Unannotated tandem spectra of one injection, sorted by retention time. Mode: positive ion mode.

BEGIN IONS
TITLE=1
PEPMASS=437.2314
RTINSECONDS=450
168.8850 46
172.0843 471
241.0219 343
250.9594 999
271.7718 266
273.0843 729
285.8644 177
302.9012 294
352.9547 55
376.9908 752
404.3625 47
418.9595 523
420.2392 219
END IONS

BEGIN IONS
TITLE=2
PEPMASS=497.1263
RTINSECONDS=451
172.0526 257
214.9905 303
218.9586 99
222.0533 108
275.9271 134
276.9762 780
282.9906 810
299.8576 107
301.8341 260
320.9905 251
325.8956 92
387.0214 224
388.4279 430
402.9594 438
410.9593 471
415.9923 901
419.8343 139
422.8335 127
435.0205 119
437.9591 218
450.9285 330
459.9614 261
463.0840 308
465.9912 119
468.9989 426
469.1328 314
472.9923 213
477.1774 170
477.9917 777
478.1736 999
481.3342 135
END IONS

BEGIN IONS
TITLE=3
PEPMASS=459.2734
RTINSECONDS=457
178.9851 238
236.9616 999
237.9688 74
262.8803 47
263.9586 54
359.9868 41
400.8330 108
430.8887 42
440.0094 89
441.0501 54
END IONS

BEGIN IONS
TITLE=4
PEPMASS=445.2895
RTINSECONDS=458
132.9906 89
155.8968 96
163.9586 106
222.9768 999
225.8961 62
266.9909 211
287.9905 59
315.2403 177
356.0218 200
357.0532 69
368.9905 180
371.9591 64
386.8029 70
397.1224 103
398.1573 209
400.9579 43
405.8040 171
425.0367 166
428.0536 55
428.8038 133
END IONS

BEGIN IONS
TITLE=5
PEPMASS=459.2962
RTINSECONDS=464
178.9593 999
219.0215 201
238.8649 302
262.9541 553
280.9510 450
294.8349 293
299.0532 848
351.1777 504
377.2404 352
387.2387 169
393.0269 264
396.4283 489
400.9178 53
401.8938 128
410.9908 401
415.0724 383
421.9582 245
439.0279 981
END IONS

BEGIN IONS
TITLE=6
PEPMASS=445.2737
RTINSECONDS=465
260.9581 221
279.1451 133
282.0420 60
346.0844 385
358.9857 112
406.9904 335
408.1451 218
409.1780 229
411.1778 699
412.4386 999
414.9295 366
425.9961 551
427.1503 381
END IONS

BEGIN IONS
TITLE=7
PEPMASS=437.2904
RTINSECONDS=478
272.9593 147
302.9274 999
303.9346 484
406.7626 92
416.3067 80
417.1157 232
418.1779 100
419.0535 188
END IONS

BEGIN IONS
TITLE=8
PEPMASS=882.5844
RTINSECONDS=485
273.7821 223
393.7393 179
419.7645 164
436.9912 283
437.8842 202
466.8566 219
467.8525 230
468.8788 502
469.0725 220
469.8864 197
512.0504 141
527.9637 320
530.1257 561
530.9979 150
554.0723 147
586.0651 220
603.8851 221
604.1022 146
613.9326 183
648.1470 156
659.2084 529
660.1501 249
673.8655 247
703.2410 501
704.2162 412
710.2097 262
748.1523 999
748.9948 156
750.1484 418
823.3290 157
843.3057 150
847.0212 168
849.2205 205
863.5521 236
864.2172 139
865.4173 526
END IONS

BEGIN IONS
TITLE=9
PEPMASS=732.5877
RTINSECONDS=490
300.0847 143
318.1448 999
319.1703 196
436.9666 181
508.5530 47
715.0624 58
END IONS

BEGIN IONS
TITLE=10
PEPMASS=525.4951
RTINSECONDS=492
173.0832 87
182.8017 73
190.1156 141
198.9281 203
207.0217 365
226.8334 70
244.8676 568
258.1157 219
266.8651 102
283.2103 287
284.9316 262
288.8344 185
291.1154 168
302.9620 876
303.9587 132
304.8960 78
325.8421 91
329.8965 99
346.8496 999
348.8268 57
366.0530 193
384.0222 89
388.2097 276
392.7401 114
394.9597 139
406.1761 77
432.9904 133
438.9907 295
465.8965 162
466.9214 291
467.0899 121
489.9919 132
497.9910 137
506.8951 69
507.9820 101
508.9905 126
END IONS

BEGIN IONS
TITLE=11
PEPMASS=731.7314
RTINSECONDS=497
220.9593 50
316.0648 158
317.0507 51
318.1104 115
321.7812 74
338.9203 460
340.0438 69
394.9980 207
395.8994 78
437.0332 95
509.1177 64
535.1345 999
536.0603 263
537.0474 69
540.8968 42
629.2193 42
669.0227 68
687.1656 40
712.1852 53
714.1973 103
715.6108 53
END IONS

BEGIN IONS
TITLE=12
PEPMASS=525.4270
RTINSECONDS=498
227.0827 91
228.8645 167
262.0827 85
267.8653 252
282.9602 225
283.7095 502
293.3654 135
302.8432 162
302.9929 133
305.0221 241
306.0218 580
327.8033 200
328.1180 449
328.9589 94
329.9280 265
334.9281 254
346.9305 441
363.0530 251
367.9891 117
373.0525 118
381.9594 273
391.2718 174
394.2361 52
437.6512 98
441.0841 150
442.9917 123
474.8348 999
475.0331 292
483.9296 252
485.0844 468
496.1765 97
498.1467 314
508.1448 74
509.2706 100
510.1237 238
END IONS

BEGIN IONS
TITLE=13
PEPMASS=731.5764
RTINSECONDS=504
269.0218 287
280.0220 191
296.8254 243
318.0219 302
327.1158 186
339.0176 562
355.1782 257
380.1155 291
415.8031 313
436.9891 338
453.0919 215
464.0850 189
478.0532 199
492.1183 206
497.3028 238
503.3986 192
535.0758 999
536.1216 615
552.0226 223
554.1467 213
555.0217 202
557.1166 201
559.9432 495
576.0225 221
599.2104 186
629.5223 200
649.8659 198
668.1238 300
684.0892 361
705.1768 208
712.1970 358
713.1138 269
713.3609 280
714.0891 298
714.2909 340
715.3967 454
END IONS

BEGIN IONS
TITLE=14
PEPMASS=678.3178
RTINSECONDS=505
261.9906 413
284.9907 334
319.0851 330
320.8962 643
321.9721 606
348.0222 299
349.8319 259
350.9468 636
352.0793 246
365.9147 683
366.9905 340
367.9691 999
395.0900 320
414.9286 311
423.8970 282
456.9904 531
470.1607 230
480.0221 439
511.1155 426
515.9600 240
549.2098 493
550.7719 553
564.0536 372
575.1094 473
616.1784 348
631.2537 364
644.8341 316
646.5853 544
651.0848 326
659.1495 748
659.4641 247
660.2637 834
661.3010 480
662.3036 434
665.0341 290
670.7426 267
END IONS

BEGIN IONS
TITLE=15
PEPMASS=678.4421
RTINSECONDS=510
320.0050 53
321.0084 92
321.9733 619
322.9705 128
347.9388 60
350.0057 166
365.9775 105
367.0190 74
367.9785 999
368.9467 136
642.2309 49
643.3182 242
658.2661 53
659.1519 45
660.2118 447
661.2769 110
END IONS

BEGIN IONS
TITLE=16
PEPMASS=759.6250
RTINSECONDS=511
407.8543 118
447.8769 110
451.0616 63
713.1984 447
714.1738 260
739.2836 44
740.3351 69
741.2046 999
741.7238 63
742.1448 478
743.2521 42
END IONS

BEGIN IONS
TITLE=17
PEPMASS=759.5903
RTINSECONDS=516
292.9909 71
307.7408 80
310.2719 82
345.8657 106
407.8165 240
415.9926 306
416.9446 71
436.9081 117
460.9460 166
463.2717 58
465.1034 82
518.9328 90
536.9289 63
542.2094 82
573.1781 79
600.8655 69
616.2407 62
625.2421 88
627.2098 94
657.2405 89
670.2300 207
696.3970 103
699.3341 59
700.9188 60
701.3051 95
712.6479 94
713.1922 268
714.0729 98
715.2440 252
739.8625 143
740.2426 174
740.5116 86
741.1705 999
742.0045 189
742.3082 139
743.2665 187
END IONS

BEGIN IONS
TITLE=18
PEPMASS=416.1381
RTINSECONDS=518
117.0204 134
119.1470 612
119.9586 506
132.9897 163
156.0527 634
175.9086 302
219.9282 321
276.9247 75
294.9232 123
329.8023 202
330.9848 94
359.9865 118
361.1473 870
384.2078 274
396.1776 333
396.9172 49
397.6806 999
397.9572 610
END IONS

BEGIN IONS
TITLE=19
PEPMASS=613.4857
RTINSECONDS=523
394.9733 999
395.9882 248
466.1146 41
557.0983 60
568.2347 42
569.2431 70
595.3091 153
596.3276 100
597.2257 48
END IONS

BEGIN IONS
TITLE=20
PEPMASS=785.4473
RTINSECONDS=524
331.8347 125
334.9905 143
380.9132 253
393.0531 169
411.0215 120
415.8990 177
458.0218 132
472.9918 199
476.0117 155
479.9594 203
487.8655 135
498.1760 216
500.9352 150
504.9924 131
543.1149 128
545.0588 263
563.1404 934
564.1479 358
589.0667 175
596.7410 138
599.4161 128
607.1639 999
608.2930 259
614.3828 123
727.2601 170
739.2569 141
740.6733 145
742.3292 220
751.2896 154
754.2656 118
766.3603 369
767.1595 341
767.4270 206
768.4240 554
769.0219 114
769.4248 313
END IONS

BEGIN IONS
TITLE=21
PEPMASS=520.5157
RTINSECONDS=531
183.9453 999
184.9134 80
502.1677 859
503.1578 219
504.1726 46
END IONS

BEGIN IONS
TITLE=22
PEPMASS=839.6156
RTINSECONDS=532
265.9067 105
266.9625 45
283.9528 356
284.9606 55
309.9593 49
462.0177 999
463.0061 355
464.9590 107
485.9913 46
487.0447 88
488.0149 145
585.1095 49
615.2479 66
617.3154 78
629.2152 48
643.1188 133
644.1082 115
645.2110 46
659.1520 84
660.2183 181
661.1906 692
662.2436 329
663.1827 94
757.0579 49
757.3019 51
781.2675 167
782.2177 62
805.2994 76
807.3812 143
808.3576 72
819.3122 44
820.2666 46
821.3178 181
822.3653 81
823.3917 45
837.2659 45
END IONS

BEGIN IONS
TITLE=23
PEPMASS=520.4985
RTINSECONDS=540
183.9522 219
502.1881 999
503.1454 190
END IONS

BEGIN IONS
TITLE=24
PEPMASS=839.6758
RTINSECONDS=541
309.0300 70
360.9218 365
362.0187 237
404.9476 491
406.0594 123
428.8967 81
461.9926 202
474.0844 116
490.2097 138
543.1144 104
545.1981 72
574.0110 118
598.4606 80
617.2943 448
619.2885 167
628.0711 80
642.1403 84
643.1584 239
643.9171 211
657.7391 105
661.2000 257
664.8052 78
665.1201 80
691.6791 78
703.8974 72
717.7101 89
756.2037 110
758.4191 103
759.4043 999
760.4051 495
781.3215 128
793.0225 92
807.3685 69
820.5875 173
822.2619 387
822.5500 101
END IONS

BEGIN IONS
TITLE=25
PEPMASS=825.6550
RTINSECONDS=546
361.0326 489
361.2330 211
405.0693 215
406.0145 568
446.9908 149
452.0489 267
476.1090 191
480.0218 152
518.9594 185
528.1781 204
569.3062 145
602.2721 215
603.2761 531
603.8970 154
628.4154 999
629.2061 451
631.0947 251
649.1874 236
649.3636 242
657.2559 279
695.3971 175
712.8347 148
745.4199 357
755.2717 150
762.1481 182
769.2408 166
777.8343 176
779.3807 154
799.2438 329
804.4597 151
806.3069 458
806.7169 163
807.3890 147
808.2722 270
808.4188 152
809.6291 335
END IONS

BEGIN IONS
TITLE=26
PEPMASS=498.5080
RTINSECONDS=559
236.0033 123
480.2155 999
481.2057 323
END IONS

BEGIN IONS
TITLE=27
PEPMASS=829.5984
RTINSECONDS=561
238.9267 999
368.0868 121
395.0244 632
397.0968 152
465.0861 185
518.0842 126
533.0933 131
541.4594 156
576.9282 178
581.0530 170
589.0844 143
607.2094 129
633.0589 708
633.2685 605
634.1734 334
650.2107 193
663.9594 201
675.9695 200
703.4904 184
705.1467 140
710.2717 184
738.0220 207
771.0311 148
771.2589 407
772.3359 226
782.1273 186
782.6498 130
783.0549 171
793.1915 136
797.5722 155
799.6157 124
810.4656 218
811.1639 331
811.5760 243
812.5152 292
814.2661 176
END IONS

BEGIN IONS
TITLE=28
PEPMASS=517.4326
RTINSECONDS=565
416.9715 549
417.9402 145
460.9538 999
461.9547 208
END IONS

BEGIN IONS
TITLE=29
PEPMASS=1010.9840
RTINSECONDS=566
416.9812 264
460.9611 197
517.0817 999
518.0503 173
END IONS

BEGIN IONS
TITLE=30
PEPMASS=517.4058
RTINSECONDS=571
416.9347 519
417.9989 218
460.9569 999
461.9438 247
462.9439 45
END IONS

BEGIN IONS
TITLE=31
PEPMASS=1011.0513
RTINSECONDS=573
416.9787 174
460.9789 149
517.0627 999
813.2574 90
END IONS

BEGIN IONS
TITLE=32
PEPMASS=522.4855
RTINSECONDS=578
183.9361 193
504.2218 999
505.1915 249
END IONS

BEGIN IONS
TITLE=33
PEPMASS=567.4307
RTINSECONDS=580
185.0203 75
187.9276 160
208.1454 94
241.1776 100
246.8966 218
298.9593 447
302.1779 101
322.0832 77
332.9908 208
337.8030 589
341.9612 309
344.8347 108
346.9385 410
349.0530 213
370.8528 999
372.9594 206
375.8994 207
395.0211 105
419.2406 218
435.9279 308
440.8656 195
454.7718 320
476.0541 230
486.1161 283
486.9763 226
488.0536 191
493.9278 106
497.1141 67
510.0542 168
526.0197 82
547.8663 222
548.1450 377
548.9916 192
549.1826 193
550.1157 338
559.1799 152
END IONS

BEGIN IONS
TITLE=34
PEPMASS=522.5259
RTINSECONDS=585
183.9907 215
314.9279 52
328.9907 72
336.9595 55
394.8974 41
407.1595 42
487.2093 57
504.1912 999
504.9023 51
505.2609 259
506.0217 62
END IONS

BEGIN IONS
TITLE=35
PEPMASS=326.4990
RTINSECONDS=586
186.1328 999
187.1496 245
250.1780 54
END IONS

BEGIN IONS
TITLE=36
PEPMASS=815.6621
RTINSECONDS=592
286.9569 45
330.9931 67
375.0161 108
419.0330 62
463.0617 101
479.1013 53
523.1155 111
551.1880 192
567.2126 129
568.2463 59
689.3021 115
690.3847 46
729.3675 999
730.3801 517
731.3883 51
743.4056 68
796.3633 40
END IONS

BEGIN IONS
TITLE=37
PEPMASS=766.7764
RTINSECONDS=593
234.9861 49
291.0372 122
309.0498 42
335.0146 58
661.2889 42
749.3908 999
750.3495 275
END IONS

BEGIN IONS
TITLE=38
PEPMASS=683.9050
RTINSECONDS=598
242.9949 108
258.9136 48
271.0298 226
272.8853 40
286.9622 204
300.9752 52
302.9661 53
315.0339 89
330.9832 158
346.9213 79
359.0026 63
374.9973 84
390.8086 50
390.9918 55
419.0191 376
420.0345 160
434.9620 140
463.0428 87
557.1215 500
558.1133 112
558.2793 40
597.2319 999
597.9291 61
598.2018 324
599.2855 87
611.2535 79
666.6207 709
667.6226 189
END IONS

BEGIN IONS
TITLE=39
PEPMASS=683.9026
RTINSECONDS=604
243.0279 42
418.9871 91
463.0192 81
557.1069 68
597.2494 208
648.6060 160
666.6226 999
667.2356 62
667.6292 418
END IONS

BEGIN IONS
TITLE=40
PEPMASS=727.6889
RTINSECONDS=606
212.9900 104
242.9171 109
270.9843 246
286.9747 340
330.9604 177
346.9682 144
350.0530 180
374.9764 383
418.9713 136
434.9210 103
447.0418 200
450.9109 170
462.9885 212
463.1493 118
479.0325 232
507.0747 240
508.0685 166
514.2446 118
516.9716 149
546.0218 104
546.7095 118
601.1946 754
602.2141 387
627.3656 154
641.3134 999
642.2504 463
655.3344 201
664.1362 111
671.1493 105
684.3708 209
708.4133 182
708.6986 156
709.3535 258
710.4035 152
710.6155 145
711.3123 154
END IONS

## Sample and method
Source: Fungi
Acquired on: amaZon X
Preparation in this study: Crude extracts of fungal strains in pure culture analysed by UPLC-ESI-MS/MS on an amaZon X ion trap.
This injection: material: crude extract of pure fungal culture; method: UPLC-ESI-MS/MS, amaZon X; setting: root endosphere isolate
Dataset: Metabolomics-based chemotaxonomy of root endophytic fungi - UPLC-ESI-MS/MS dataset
